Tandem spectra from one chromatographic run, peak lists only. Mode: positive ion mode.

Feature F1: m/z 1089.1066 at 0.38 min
135.067 = 0.05, 149.081 = 0.03, 150.090 = 1.00, 151.094 = 0.13, 168.100 = 0.81, 169.104 = 0.08, 613.828 = 0.02, 667.379 = 0.03, 789.973 = 0.03, 822.026 = 0.03

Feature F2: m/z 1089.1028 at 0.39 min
91.053 = 0.11, 119.046 = 0.11, 121.058 = 0.06, 135.066 = 0.11, 150.090 = 1.00, 151.087 = 0.18, 168.018 = 0.07, 168.099 = 0.68, 169.103 = 0.18, 869.494 = 0.06

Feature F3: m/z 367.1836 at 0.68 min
160.081 = 0.16, 161.078 = 0.11, 201.094 = 0.08, 322.105 = 0.08, 328.876 = 0.08, 337.036 = 0.08, 337.905 = 0.06, 355.072 = 0.07, 365.160 = 0.06, 367.189 = 1.00

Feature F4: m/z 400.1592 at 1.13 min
121.066 = 0.17, 122.061 = 0.08, 127.038 = 0.09, 152.107 = 0.17, 189.066 = 0.06, 315.158 = 0.05, 353.100 = 0.05, 356.168 = 0.12, 376.998 = 0.05, 400.160 = 1.00

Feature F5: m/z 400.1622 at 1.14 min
121.063 = 0.22, 152.102 = 0.17, 179.016 = 0.06, 187.050 = 0.05, 278.104 = 0.06, 292.894 = 0.06, 314.161 = 0.06, 319.026 = 0.06, 389.036 = 0.08, 400.159 = 1.00

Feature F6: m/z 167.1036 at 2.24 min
84.958 = 0.15, 102.971 = 0.09, 109.099 = 0.07, 123.082 = 0.09, 131.015 = 0.08, 146.048 = 0.06, 156.006 = 0.08, 158.020 = 0.11, 162.001 = 0.13, 167.107 = 1.00

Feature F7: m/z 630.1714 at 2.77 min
153.018 = 0.23, 177.052 = 0.16, 303.087 = 1.00, 304.093 = 0.23, 377.052 = 0.15, 395.063 = 0.16, 449.142 = 0.27, 465.136 = 0.18, 476.112 = 0.32, 630.170 = 0.41

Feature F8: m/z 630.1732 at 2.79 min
129.055 = 0.17, 153.019 = 0.21, 177.055 = 0.13, 303.086 = 1.00, 304.089 = 0.14, 377.055 = 0.14, 449.142 = 0.16, 465.142 = 0.16, 476.118 = 0.47, 630.168 = 0.29

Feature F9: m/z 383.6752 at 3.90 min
130.061 = 0.06, 226.094 = 0.07, 242.110 = 0.06, 245.115 = 0.09, 255.004 = 0.07, 339.142 = 0.07, 361.674 = 0.09, 368.665 = 0.11, 369.164 = 0.08, 383.675 = 1.00

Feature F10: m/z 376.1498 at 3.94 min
152.982 = 0.06, 170.058 = 0.10, 233.087 = 0.05, 237.039 = 0.06, 242.088 = 0.06, 278.119 = 0.05, 314.094 = 0.05, 337.866 = 0.07, 362.149 = 0.06, 376.147 = 1.00

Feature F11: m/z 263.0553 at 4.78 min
149.012 = 0.10, 193.987 = 0.11, 223.065 = 0.14, 229.053 = 0.10, 234.950 = 0.11, 239.127 = 0.12, 243.971 = 0.13, 253.035 = 0.14, 260.178 = 0.11, 263.055 = 1.00

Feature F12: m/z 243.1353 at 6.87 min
130.976 = 0.10, 130.999 = 0.16, 160.003 = 0.09, 197.966 = 0.17, 217.981 = 0.16, 226.167 = 0.14, 233.135 = 0.11, 238.042 = 0.10, 240.010 = 0.15, 243.137 = 1.00

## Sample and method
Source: Citrus sinensis
Instrument: maXis 4G
Sample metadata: material: leaf; extract: ethanol (100%)
Study: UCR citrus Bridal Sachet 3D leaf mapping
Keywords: citrus, orange, HLB, greening, leaf
Repository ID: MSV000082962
